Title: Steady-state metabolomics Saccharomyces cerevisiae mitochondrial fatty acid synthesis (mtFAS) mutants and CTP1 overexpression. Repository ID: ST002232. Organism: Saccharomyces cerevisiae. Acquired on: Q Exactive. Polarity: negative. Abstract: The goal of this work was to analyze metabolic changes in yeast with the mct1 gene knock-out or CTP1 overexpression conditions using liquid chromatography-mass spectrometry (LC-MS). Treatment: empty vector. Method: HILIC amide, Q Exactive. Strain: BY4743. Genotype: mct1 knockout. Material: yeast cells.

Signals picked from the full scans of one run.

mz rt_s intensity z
253.121 124 2.5e6 -
250.085 124 2.2e6 -
215.105 124 2.2e6 -
291.111 124 2.1e6 -
238.109 124 2.0e6 -
294.111 124 1.7e6 -
296.126 124 1.7e6 -
175.099 124 1.7e6 -
259.191 124 1.7e6 -
290.116 124 1.7e6 -
263.105 124 1.7e6 -
156.049 124 1.5e6 -
246.080 124 1.5e6 -
200.039 124 1.4e6 -
265.181 124 1.6e6 -
193.051 124 1.6e6 -
135.971 124 1.4e6 -
208.146 125 1.4e6 -
187.082 125 1.3e6 -
450.263 125 4.0e6 1
347.100 125 3.6e6 -
211.098 125 3.4e6 -
217.042 125 3.1e6 -
185.118 125 2.2e6 -
265.121 125 1.9e6 -
187.051 125 1.5e6 -
280.095 125 1.4e6 -
285.207 125 6.7e6 1
805.488 125 6.2e6 1
714.508 125 6.1e6 1
215.165 125 4.6e6 -
433.307 125 3.8e6 1
459.312 125 3.3e6 1
308.089 125 2.6e6 -
459.166 125 1.7e6 -
229.181 125 1.5e6 -
316.964 125 1.3e6 -
257.052 125 1.3e6 -
753.456 126 6.3e6 -
443.171 126 5.6e6 1
